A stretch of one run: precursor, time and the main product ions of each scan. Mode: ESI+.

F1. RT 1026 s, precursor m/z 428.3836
> 410.8098 35
> 392.3156 92
> 362.9595 42
> 343.2216 73
> 299.1866 60
> 271.1529 96
> 209.1157 48
> 165.0905 100
> 123.1164 62
> 123.0797 39
> 121.0643 52
> 120.1498 37
> 117.0905 74
> 109.1005 65

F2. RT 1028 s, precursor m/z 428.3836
> 411.2978 100
> 410.3130 29
> 393.2487 11
> 392.2500 8
> 383.3857 20
> 382.3456 4
> 372.1872 5
> 370.0742 6
> 365.3739 12
> 341.1231 12
> 299.1730 14
> 285.0509 8

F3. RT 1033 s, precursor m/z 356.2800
> 341.3138 5
> 339.2559 54
> 338.2623 30
> 321.3876 6
> 320.3948 7
> 313.2386 4
> 311.2224 4
> 300.2507 6
> 298.3250 5
> 296.2245 5
> 283.2399 5
> 268.1785 100
> 234.2390 11
> 233.2650 8

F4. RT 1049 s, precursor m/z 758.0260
> 741.5737 29
> 740.5345 100
> 739.8569 26
> 722.5605 25
> 696.5460 8
> 646.5851 45
> 645.6330 31
> 630.5254 12
> 503.0154 14
> 339.8299 36
> 282.2693 14
> 281.3000 24
> 255.2494 21
> 184.1352 11

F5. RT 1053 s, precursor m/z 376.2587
> 359.2935 38
> 358.2733 100
> 357.3126 9
> 348.3284 9
> 340.9991 9
> 320.2178 9
> 319.1926 6
> 316.2827 9
> 302.1794 28
> 294.1776 8
> 293.1573 75
> 292.1652 15
> 123.1197 8
> 99.0710 6

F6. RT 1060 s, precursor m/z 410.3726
> 393.3752 16
> 392.3758 100
> 374.4501 7
> 369.0227 9
> 365.3557 5
> 364.3255 9
> 352.3560 20
> 350.3236 15
> 288.1965 4

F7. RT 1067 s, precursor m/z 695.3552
> 686.7993 100
> 678.5652 23
> 677.6417 34
> 664.7556 4
> 662.6797 4
> 637.5399 9
> 635.4285 5
> 495.2949 6
> 310.1980 7
> 283.2859 7
> 227.1781 5

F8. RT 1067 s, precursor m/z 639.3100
> 639.3129 22
> 611.3248 17
> 583.2480 100
> 582.2444 20
> 527.1858 30
> 526.1825 13
> 433.1536 5
> 395.0908 6
> 394.0888 8
> 393.0858 5
> 369.1816 20

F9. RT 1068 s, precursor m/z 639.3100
> 611.3842 28
> 583.2956 100
> 582.4166 22
> 527.3002 4

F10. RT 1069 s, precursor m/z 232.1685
> 215.1056 100
> 205.0828 24
> 204.2352 10
> 187.2040 17
> 176.9966 16
> 176.1189 92
> 175.1749 45
> 163.2132 12
> 162.1628 13
> 158.1057 8
> 150.1491 12
> 136.1649 44
> 135.0994 38
> 121.1645 8

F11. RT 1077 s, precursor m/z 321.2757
> 303.2346 100
> 285.3167 15
> 275.2339 10
> 265.2229 12
> 263.3220 14
> 251.2630 8
> 237.2551 10
> 223.2119 8
> 219.1423 9
> 209.1274 63
> 181.1742 8
> 179.1347 7
> 149.1792 12
> 123.0676 10

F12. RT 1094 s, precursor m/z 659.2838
> 650.9645 45
> 642.4668 100
> 641.5251 55
> 640.6354 6
> 629.5536 5
> 601.4816 5
> 573.5854 7
> 547.4923 13
> 546.3596 11
> 460.2639 15
> 459.3530 20
> 391.2136 7
> 283.3188 8

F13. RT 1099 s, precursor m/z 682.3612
> 673.7422 5
> 665.5050 91
> 664.7879 11
> 637.3605 100
> 255.2197 17

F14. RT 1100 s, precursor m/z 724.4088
> 715.7379 18
> 707.6583 19
> 706.6304 43
> 690.9089 9
> 689.4722 100
> 688.6537 11
> 666.6358 14
> 661.6344 12
> 647.4841 9
> 638.4319 10
> 637.1670 6
> 615.3739 7
> 574.4593 6
> 171.1226 8

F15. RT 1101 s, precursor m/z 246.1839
> 229.2096 100
> 218.0926 16
> 204.1952 9
> 201.2192 9
> 190.2347 31
> 189.1701 17
> 187.0498 8
> 176.2097 26
> 172.0582 11
> 150.1343 17
> 149.1920 22
> 121.9912 8
> 113.1507 10
> 107.1344 9

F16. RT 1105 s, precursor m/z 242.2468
> 225.2137 88
> 224.2178 90
> 214.2243 8
> 207.2345 100
> 206.2189 16
> 200.1735 20
> 189.1878 41
> 186.2314 12
> 172.0997 12
> 166.2134 6
> 140.0190 6
> 138.1293 7
> 128.9894 6
> 97.0830 7

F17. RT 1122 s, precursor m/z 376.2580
> 359.1953 48
> 358.3113 100
> 341.2093 12
> 331.3219 5
> 330.3447 6
> 320.2732 7
> 316.2251 8
> 302.2022 34
> 293.2069 70
> 292.2727 8
> 209.1126 9
> 163.1693 6
> 157.0085 8
> 123.1419 5

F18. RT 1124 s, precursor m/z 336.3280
> 319.2730 100
> 301.2953 34
> 240.2659 5
> 226.1963 4
> 212.2568 4

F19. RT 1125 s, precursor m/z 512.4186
> 495.3894 5
> 327.2003 10
> 257.2476 6
> 177.1117 32
> 133.0856 100
> 117.0907 7
> 97.1008 4

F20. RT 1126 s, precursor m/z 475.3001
> 419.1974 93
> 401.1865 53
> 363.1665 100
> 345.1241 43
> 307.1087 43
> 307.0727 16
> 289.0616 10
> 251.0464 7

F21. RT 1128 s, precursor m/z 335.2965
> 317.3021 100
> 299.2379 20
> 279.2195 11
> 265.2592 9
> 251.2135 8
> 237.1337 6
> 235.1789 8
> 223.1318 7
> 207.1924 6
> 179.0986 7
> 177.2225 6
> 165.1307 7
> 123.1222 10
> 109.1030 9

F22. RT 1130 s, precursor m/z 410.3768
> 393.2576 41
> 392.3405 100
> 391.4221 6
> 374.3806 11
> 369.2467 10
> 365.3065 13
> 364.3783 8
> 354.1764 6
> 352.3525 42
> 332.0878 7
> 289.2684 7
> 288.2554 7
> 140.1754 7
> 130.1124 16

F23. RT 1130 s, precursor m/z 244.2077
> 244.3021 1
> 244.2669 1
> 244.2495 3
> 244.2052 100
> 244.1684 14
> 244.1296 1
> 244.0936 1
> 244.0289 1
> 243.2867 2
> 243.2508 26
> 243.1741 2

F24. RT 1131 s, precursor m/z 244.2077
> 227.2649 100
> 226.2450 96
> 216.1117 6
> 215.1324 7
> 214.2416 5
> 208.2254 7
> 201.2500 14
> 198.2331 10
> 189.1613 20
> 184.8640 5
> 181.0885 12
> 167.1610 25
> 163.1053 6
> 142.0430 10

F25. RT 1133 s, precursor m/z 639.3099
> 639.3132 21
> 611.3258 11
> 583.2483 100
> 582.2450 22
> 527.1859 31
> 526.1830 15
> 395.0910 6
> 394.0891 8
> 393.0858 5
> 369.1820 13

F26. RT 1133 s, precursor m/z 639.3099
> 611.3458 18
> 583.2543 100
> 582.3594 21

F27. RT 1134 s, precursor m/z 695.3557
> 686.6204 100
> 678.5653 11
> 677.7671 17
> 665.5009 4
> 664.7890 6
> 637.6185 6
> 635.3051 7
> 309.2526 6
> 227.1096 7

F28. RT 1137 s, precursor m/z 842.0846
> 825.6068 10
> 824.8845 73
> 823.5732 8
> 657.6782 4
> 486.0338 15
> 467.9954 100
> 339.9795 48
> 255.2152 6

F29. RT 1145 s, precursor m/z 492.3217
> 489.3846 17
> 471.7803 18
> 433.3616 27
> 433.2695 29
> 363.2725 20
> 363.1685 19
> 281.2464 100
> 169.9228 16
> 157.0851 19
> 125.0953 22
> 101.0594 21
> 99.8868 16
> 99.0432 31
> 97.0643 33

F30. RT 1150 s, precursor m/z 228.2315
> 211.1100 100
> 210.1771 20
> 193.1455 86
> 175.1460 39

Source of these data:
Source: Homo sapiens
Instrument: LTQ Orbitrap Velos
Method: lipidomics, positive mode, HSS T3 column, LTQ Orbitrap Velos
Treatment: mock infection
Extract: MPLEx chloroform phase (lipids)
Time: 0 h
Material: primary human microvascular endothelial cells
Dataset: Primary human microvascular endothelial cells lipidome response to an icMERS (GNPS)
